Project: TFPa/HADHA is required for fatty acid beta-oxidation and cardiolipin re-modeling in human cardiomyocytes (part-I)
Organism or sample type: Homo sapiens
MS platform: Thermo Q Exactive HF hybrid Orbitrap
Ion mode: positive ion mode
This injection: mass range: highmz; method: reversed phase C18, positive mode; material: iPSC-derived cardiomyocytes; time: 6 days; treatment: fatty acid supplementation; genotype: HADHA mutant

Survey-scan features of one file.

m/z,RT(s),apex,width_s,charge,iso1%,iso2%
1405.1440,278,1.4e5,2,-,-,-
1835.3776,278,1.3e5,4,2,155,-
1459.5987,278,3.8e5,3,1,79,-
1446.0965,278,2.5e5,4,-,-,-
1662.9782,278,2.4e5,3,-,-,-
1425.1159,278,2.4e5,3,2,197,-
1663.6475,278,2.1e5,3,-,-,-
1451.6005,278,2.0e5,3,2,94,-
1437.6161,278,1.9e5,2,-,-,-
1821.3768,278,1.8e5,4,1,74,84
1478.5916,278,1.7e5,5,1,69,-
1803.8910,278,1.6e5,3,-,-,-
1840.8753,278,1.5e5,4,-,-,-
1915.8298,278,1.4e5,3,-,-,-
1682.9682,278,1.2e5,2,-,-,-
1896.8594,278,1.2e5,4,-,-,-
1898.8666,278,1.1e5,5,-,-,-
1883.8740,278,1.1e5,5,-,-,-
1470.6003,279,2.6e5,3,2,141,-
1507.6114,279,2.5e5,2,2,219,-
1867.3701,279,1.8e5,3,-,-,-
1492.0957,279,1.7e5,5,-,-,-
1858.8947,279,1.7e5,3,1,87,-
1814.8900,279,1.7e5,4,-,-,-
1859.3897,279,1.6e5,3,-,-,-
1869.3760,279,1.6e5,4,2,171,-
1833.3798,279,1.6e5,3,-,-,-
1822.8850,279,1.5e5,4,-,-,-
1848.3896,279,1.5e5,3,2,118,-
1520.6076,279,1.4e5,3,1,60,-
1450.1052,279,1.3e5,4,-,-,-
1490.5935,279,1.2e5,5,2,202,-
1886.8713,279,1.2e5,3,-,-,-
1518.1050,279,2.7e5,2,2,112,-
1493.1321,279,1.9e5,3,1,105,-
1847.8947,279,1.5e5,2,1,122,-
1481.6023,279,1.2e5,2,1,143,-
1499.5831,279,1.1e5,5,1,78,-
1531.6011,279,1.1e5,3,-,-,-
1917.8433,279,7.9e4,4,-,-,-
1892.8570,279,7.8e4,2,-,-,-
1894.8734,279,4.4e4,6,-,-,-
1608.0797,280,3.5e5,2,1,97,61
1612.1148,280,2.6e5,5,1,79,-
1546.0909,280,2.2e5,2,1,93,104
1559.0752,280,1.6e5,2,-,-,-
1526.1049,280,1.5e5,3,1,82,84
1522.5826,280,1.2e5,2,1,61,-
1496.5845,280,1.2e5,4,-,-,-
1899.8683,280,1.2e5,2,-,-,-
1469.5904,280,1.1e5,4,-,-,-
1515.5875,280,1.1e5,2,1,109,-
1547.5875,280,1.1e5,2,2,200,-
1874.8819,280,8.8e4,2,-,-,-
1942.8403,280,7.2e4,4,-,-,-
1544.5854,280,7.1e4,2,1,134,100
1937.8533,280,6.6e4,3,-,-,-
1556.0821,280,6.2e4,3,-,-,-
1911.8654,280,6.1e4,1,-,-,-
1908.8714,280,5.9e4,2,-,-,-
1583.5612,280,5.0e4,4,-,-,-
1531.1191,280,4.1e5,2,1,113,66
1521.0997,280,3.0e5,4,-,-,-
1537.0863,280,2.8e5,4,-,-,-
1603.0753,280,1.4e5,4,1,67,48
1634.0976,280,1.4e5,3,-,-,-
1575.0565,280,1.4e5,4,1,103,72
1578.0670,280,1.0e5,3,-,-,-
1580.0827,280,9.4e4,4,-,-,-
1637.1026,280,9.2e4,2,-,-,-
1510.5879,280,8.9e4,2,-,-,-
1535.5799,280,8.2e4,3,-,-,-
1872.8870,280,8.0e4,4,-,-,-
1494.5986,280,7.9e4,3,-,-,-
1557.5734,280,7.0e4,2,1,123,-
1628.0666,280,6.9e4,2,-,-,-
1533.5879,280,6.5e4,2,-,-,-
1669.0176,280,6.4e4,1,-,-,-
1615.1396,280,5.9e4,2,-,-,-
1901.8734,280,5.7e4,2,-,-,-
1566.5710,280,5.5e4,2,-,-,-
1608.5667,280,5.0e4,2,-,-,-
1949.8632,280,5.0e4,2,-,-,-
1560.0931,281,2.5e5,3,1,75,-
1542.0560,281,2.1e5,3,-,-,-
1511.0485,281,1.8e5,1,-,-,-
1568.0749,281,1.6e5,4,1,85,99
1661.0601,281,1.1e5,2,1,113,-
1550.5723,281,9.0e4,1,-,-,-
1600.0607,281,8.2e4,7,-,-,-
1926.8610,281,7.2e4,2,1,67,-
1622.0567,281,6.7e4,6,-,-,-
1562.5694,281,6.6e4,3,1,85,-
1512.5797,281,6.6e4,3,-,-,-
1586.5736,281,6.3e4,2,-,-,-
1572.5752,281,6.2e4,3,1,107,-
1929.8549,281,5.9e4,4,-,-,-
1525.5794,281,5.9e4,3,-,-,-
1576.5634,281,5.8e4,4,2,170,-
1537.5765,281,5.8e4,4,-,-,-
1974.8229,281,5.7e4,3,-,-,-
1951.8502,281,5.6e4,2,-,-,-
1922.8638,281,4.8e4,3,-,-,-
1891.8668,281,4.7e4,3,-,-,-
1588.5705,281,4.6e4,2,1,139,-
1595.5591,281,4.2e4,3,1,95,-
1919.8575,281,4.1e4,2,-,-,-
1584.0998,281,1.8e5,3,1,102,-
1295.7813,281,1.4e5,3,1,67,29
1590.0387,281,1.1e5,3,1,78,-
1541.0281,281,6.7e4,3,-,-,-
1943.8602,281,4.5e4,2,-,-,-
1966.8455,281,4.2e4,2,-,-,-
1592.5651,281,3.5e4,2,-,-,-
1487.0647,281,1.7e5,2,-,-,-
1525.0530,281,9.1e4,3,-,-,-
1696.0420,281,8.3e4,3,-,-,-
1600.5644,281,5.8e4,2,-,-,-
1590.5633,281,5.4e4,4,-,-,-
1933.8551,281,4.7e4,2,-,-,-
1679.0383,281,4.5e4,3,-,-,-
1510.0766,282,3.1e5,2,1,100,-
1588.1322,282,2.7e5,3,1,89,86
1493.0307,282,2.2e5,2,-,-,-
1614.1268,282,1.8e5,6,-,-,-
1529.0789,282,1.4e5,4,1,103,-
1503.0593,282,1.2e5,3,1,92,51
1551.0596,282,1.2e5,3,1,90,-
1572.1103,282,9.7e4,3,-,-,-
1615.5585,282,6.3e4,2,-,-,-
1608.0460,282,5.2e4,5,-,-,-
1968.8426,282,4.6e4,3,-,-,-
1989.8332,282,4.6e4,2,1,125,-
1475.0776,282,4.3e4,2,-,-,-
1641.5497,282,3.8e4,4,1,118,90
1643.1127,282,2.4e5,2,1,93,59
1665.0943,282,2.1e5,3,1,80,43
1653.0875,282,1.4e5,3,1,53,34
1694.1340,282,1.3e5,2,-,-,-
1687.0841,282,1.2e5,4,-,-,-
1273.8015,282,1.2e5,3,1,70,-
1669.1257,282,1.1e5,2,1,91,-
1689.0965,282,1.1e5,3,-,-,-
1446.0596,282,1.0e5,2,1,92,79
1532.1032,282,9.9e4,2,-,-,-
1518.0712,282,9.8e4,3,-,-,-
1692.1044,282,7.8e4,3,-,-,-
1716.1162,282,7.5e4,3,-,-,-
1592.1408,282,7.2e4,2,-,-,-
1558.1167,282,7.0e4,2,-,-,-
1713.0955,282,6.6e4,4,-,-,-
1424.0647,282,6.1e4,2,-,-,-
1954.8484,282,5.3e4,4,-,-,-
1624.5733,282,4.8e4,4,-,-,-
1666.5516,282,4.7e4,4,-,-,-
1611.5692,282,4.6e4,4,1,139,-
1233.7891,282,4.4e4,5,1,111,-
1603.5548,282,4.4e4,3,-,-,-
1640.5685,282,4.3e4,3,-,-,-
1737.0783,282,4.2e4,2,-,-,-
1634.5438,282,4.1e4,2,-,-,-
1645.0074,282,3.8e4,3,1,157,-
1663.5565,282,3.7e4,5,-,-,-
1496.1070,283,4.1e5,3,1,80,42
1565.0452,283,3.6e5,3,1,88,-
1587.0394,283,2.9e5,3,1,68,-
1777.1373,283,2.2e5,3,1,21,-
1800.1355,283,1.4e5,3,1,117,57
1792.1621,283,1.2e5,2,1,60,-
1637.5638,283,9.9e4,2,-,-,-
1413.1666,283,9.8e4,2,-,-,-
1841.0730,283,9.5e4,3,-,-,-
1631.0517,283,8.1e4,6,1,106,106
1626.5762,283,7.7e4,2,-,-,-
1284.7946,283,6.8e4,2,-,-,-
1601.5618,283,5.8e4,4,-,-,-
1653.5510,283,5.5e4,3,-,-,-
1656.0544,283,4.8e4,6,-,-,-
1978.8428,283,4.6e4,3,-,-,-
1676.5593,283,4.6e4,3,-,-,-
1479.0599,283,4.2e4,2,-,-,-
1628.5602,283,4.0e4,3,-,-,-
1693.0091,283,3.8e4,4,-,-,-
1681.0658,283,3.7e4,3,-,-,-
1821.0896,283,3.6e4,2,-,-,-
1586.0413,283,6.7e4,2,-,-,-
1259.2857,283,5.0e4,2,2,116,-
1688.5498,283,4.2e4,4,-,-,-
1703.0686,283,4.0e4,2,-,-,-
1542.0671,284,1.4e5,2,-,-,-
1234.2865,284,3.7e4,2,-,-,-
1678.5578,284,3.6e4,3,-,-,-
1822.1164,284,6.2e4,3,1,88,-
1768.0691,285,3.5e5,3,1,82,52
1623.0671,285,2.5e5,3,1,89,-
1790.0557,285,1.6e5,5,1,85,49
1740.0393,285,1.5e5,3,-,-,-
1661.0993,285,1.2e5,3,1,99,-
1439.8231,285,1.2e5,3,1,98,32
1499.0676,285,1.2e5,1,-,-,-
1559.0463,285,1.1e5,2,1,80,65
1744.0583,285,9.7e4,2,-,-,-
1671.0515,285,8.8e4,2,-,-,-
1762.0469,285,8.4e4,3,1,77,-
1768.5680,285,7.5e4,3,-,-,-
1716.0447,285,7.1e4,2,-,-,-
1779.0522,285,6.9e4,2,-,-,-
1765.0497,285,6.3e4,2,1,112,-
1757.0599,285,6.3e4,3,1,91,-
1685.1022,285,5.6e4,3,1,77,-
1562.0837,285,5.4e4,3,1,91,-
1757.5752,285,5.3e4,4,2,107,-
1640.1087,285,5.0e4,2,-,-,-
1581.0201,285,4.9e4,4,1,100,-
1336.2892,285,4.8e4,2,2,102,-
1679.0974,285,4.7e4,2,-,-,-
1417.8420,285,4.7e4,3,1,82,-
1779.5575,285,4.5e4,4,-,-,-
1776.5386,285,4.2e4,2,-,-,-
1709.0745,285,4.2e4,3,1,106,-
1778.0198,285,3.9e4,2,-,-,-
1655.0567,285,3.9e4,2,-,-,-
1724.3152,285,3.8e4,2,-,-,-
1787.0279,285,3.8e4,3,-,-,-
1708.5491,285,3.7e4,2,1,126,92
1692.5406,285,3.7e4,2,-,-,-
1630.0810,285,3.7e4,2,-,-,-
1793.5690,285,3.6e4,1,-,-,-
1270.8049,285,3.5e4,2,2,93,-
1695.0655,285,3.5e5,2,-,-,-
1672.0821,285,3.3e5,2,-,-,-
1718.0538,285,3.0e5,2,1,79,49
1745.0814,285,2.2e5,4,-,-,-
1638.1128,285,1.7e5,3,-,-,-
1717.0463,285,1.6e5,2,-,-,-
1648.0726,285,1.2e5,6,-,-,-
1741.0109,285,1.0e5,2,1,57,-
1694.0523,285,8.5e4,3,-,-,-
1205.7461,285,5.0e4,2,1,86,-
1742.5567,285,4.9e4,3,1,169,-
1753.5474,285,4.8e4,3,2,108,-
1734.0073,285,4.7e4,2,1,72,-
1705.0448,285,4.6e4,5,2,107,-
1324.7950,285,4.1e4,3,2,118,-
1299.2849,285,3.9e4,2,2,150,-
1605.0867,285,3.8e4,4,-,-,-
1766.5472,285,3.6e4,2,-,-,-
1791.5458,285,3.5e4,1,2,223,-
1683.5495,285,3.4e4,2,-,-,-
1573.0470,285,1.2e5,2,1,92,-
1739.0311,285,7.9e4,3,-,-,-
1717.5572,285,5.8e4,3,-,-,-
1729.0270,285,5.8e4,3,1,93,-
1706.5506,285,5.3e4,3,2,128,-
1711.0134,285,4.7e4,2,1,131,-
1740.5476,285,4.1e4,2,-,-,-
1694.5458,285,3.4e4,2,1,138,109
1684.0777,285,6.1e4,6,-,-,-
1759.0165,285,5.1e4,1,-,-,-
1597.0495,285,4.5e4,2,1,132,-
1756.5620,285,4.2e4,4,-,-,-
1703.5516,285,3.6e4,3,1,91,-
1681.5404,285,3.6e4,2,-,-,-
1777.0108,285,3.6e4,2,-,-,-
1715.5526,285,3.5e4,3,1,89,-
1737.5500,285,3.5e4,3,-,-,-
1629.5498,285,3.4e4,1,-,-,-
1764.0329,286,4.3e4,1,-,-,-
1751.5403,286,4.2e4,1,-,-,-
1310.2744,286,3.5e4,1,2,134,-
1722.0903,286,1.7e5,2,-,-,-
1525.0250,286,4.9e4,1,1,97,-
1607.0419,286,4.6e4,3,-,-,-
1701.5604,286,4.4e4,3,-,-,-
1552.0406,286,4.4e4,2,-,-,-
1744.5636,286,4.1e4,1,1,93,-
1247.2903,286,4.1e4,1,2,96,-
1765.5481,286,4.1e4,2,-,-,-
1784.0378,286,4.0e4,2,-,-,-
1645.0267,286,3.7e4,2,-,-,-
1460.0632,286,3.4e4,2,-,-,-
1591.0649,286,2.0e5,2,1,86,-
1613.0608,286,1.5e5,2,1,78,-
1767.0611,286,1.3e5,2,-,-,-
1789.0469,286,6.9e4,4,-,-,-
1780.0474,286,4.4e4,2,-,-,-
1699.5534,286,4.2e4,3,-,-,-
1706.0522,286,4.2e4,5,-,-,-
1690.5534,286,4.2e4,3,1,76,-
1726.5618,286,4.1e4,4,1,99,-
1258.2983,286,3.7e4,2,2,98,-
1679.5537,286,3.5e4,1,-,-,-
1794.0764,286,7.5e4,1,-,-,-
1272.3006,286,4.6e4,4,2,191,-
1569.0922,287,4.3e5,2,1,78,39
1663.0734,287,3.4e5,2,1,98,53
1568.0843,287,2.4e5,2,-,-,-
1508.1238,287,2.2e5,2,1,84,43
1840.0666,287,1.7e5,2,1,132,69
1617.0815,287,8.4e4,2,-,-,-
1297.3043,287,5.9e4,2,-,-,-
1226.8061,287,4.4e4,3,1,80,-
1295.2937,287,4.0e4,3,-,-,-
1486.0792,287,3.4e5,2,1,92,-
1461.1408,287,2.2e5,4,1,74,44
1719.1427,287,2.1e5,2,1,141,41
1741.1258,287,2.1e5,2,1,98,70
1812.0689,287,1.9e5,3,1,102,53
1594.0932,287,1.9e5,2,-,-,-
1575.0464,287,1.8e5,2,-,-,-
1678.1150,287,1.6e5,2,1,53,33
1688.1175,287,1.6e5,3,1,115,39
1657.0631,287,1.4e5,2,1,62,97
1654.1211,287,1.3e5,2,1,54,-
1598.1247,287,1.2e5,2,-,-,-
1476.1024,287,1.2e5,2,1,70,-
1350.3119,287,1.1e5,2,-,-,-
1829.0499,287,9.1e4,2,-,-,-
1420.0374,287,9.0e4,1,1,80,-
1711.1034,287,8.8e4,3,-,-,-
1283.7986,287,7.8e4,2,-,-,-
1793.5832,287,7.5e4,3,-,-,-
1361.3020,287,7.2e4,3,-,-,-
1682.0792,287,7.1e4,6,-,-,-
1687.0875,287,5.8e4,3,-,-,-
1559.1285,288,7.3e4,2,-,-,-
1464.3075,288,9.0e4,2,-,-,-
1584.1276,289,2.4e5,3,-,-,-
1553.1394,289,7.6e4,3,-,-,-
1615.1497,289,3.0e5,3,-,-,-
1572.1341,289,2.6e5,3,1,80,-
1640.1568,289,2.3e5,2,-,-,-
1526.1324,289,1.1e5,4,-,-,-
1472.0726,289,1.0e5,3,-,-,-
1485.1392,290,2.0e5,3,1,90,-
1511.1489,290,3.5e5,4,1,78,-
1513.9347,290,3.1e5,2,-,-,-
1618.0976,290,2.6e5,2,-,-,-
1602.0692,290,2.1e5,3,-,-,-
1494.0667,290,2.0e5,2,-,-,-
1591.5971,291,2.9e5,4,1,104,-
1614.6121,291,2.1e5,4,-,-,-
1713.0902,291,1.9e5,3,1,97,-
1639.1073,291,1.7e5,3,2,111,-
1444.0124,292,3.9e5,2,1,87,-
1513.1600,292,3.4e5,3,-,-,-
1667.0971,292,3.2e5,4,-,-,-
1586.6168,292,3.1e5,3,1,126,87
1574.6127,292,3.0e5,3,-,-,-
1675.0944,292,2.9e5,3,-,-,-
1717.1189,292,2.8e5,3,1,84,-
1579.5871,292,2.7e5,2,-,-,-
1566.5802,292,2.6e5,3,-,-,-
1525.6023,292,2.6e5,3,-,-,-
1941.3797,292,2.6e5,3,-,-,-
1495.0745,292,2.6e5,3,-,-,-
1562.6098,292,2.5e5,3,-,-,-
1627.6021,292,2.5e5,4,-,-,-
1994.3728,292,9.5e4,3,-,-,-
1936.3597,292,1.8e5,3,-,-,-
1552.0504,293,2.8e5,3,-,-,-
1535.0460,293,2.4e5,2,-,-,-
1640.1376,293,1.7e5,4,-,-,-
1601.6140,293,1.3e5,3,-,-,-
1452.0978,293,1.3e5,3,-,-,-
1463.1516,294,2.8e5,5,-,-,-
1589.6289,294,2.7e5,6,-,-,-
1625.0759,294,1.9e5,4,1,155,-
1953.8664,294,1.9e5,5,-,-,-
1975.8747,294,1.9e5,2,1,99,-
1209.3433,294,1.8e5,3,2,124,-
1603.6184,294,1.5e5,2,-,-,-
1961.3732,294,1.2e5,3,2,191,-
1651.0964,294,4.5e5,3,1,58,-
1578.0767,294,4.4e5,4,-,-,-
1676.1092,294,3.9e5,4,-,-,-
1602.0871,294,3.7e5,5,1,80,-
1478.1199,294,3.5e5,2,-,-,-
1987.8882,294,3.0e5,3,-,-,-
1949.8798,294,2.9e5,10,-,-,-
1938.3744,294,2.9e5,3,-,-,-
1678.1104,294,2.4e5,3,-,-,-
1924.8691,294,2.3e5,2,-,-,-
1701.1063,294,2.1e5,2,-,-,-
1668.1092,295,3.3e5,7,-,-,-
1560.6179,295,2.5e5,2,1,128,-
1956.3945,295,2.2e5,8,2,135,-
1981.8916,295,1.4e5,7,-,-,-
1560.1118,296,4.4e5,4,-,-,-
1517.4287,296,4.0e5,3,-,-,-
1930.3938,296,3.7e5,7,1,117,-
1922.8823,296,3.6e5,3,-,-,-
1926.8788,296,3.5e5,3,1,77,58
1912.8738,296,3.1e5,4,2,124,-
1558.5924,296,3.1e5,5,-,-,-
1950.8868,296,3.0e5,6,1,87,-
1970.3829,296,2.9e5,6,-,-,-
1972.3865,296,2.9e5,7,-,-,-
1939.3810,296,2.9e5,4,-,-,-
1579.6073,296,2.8e5,5,-,-,-
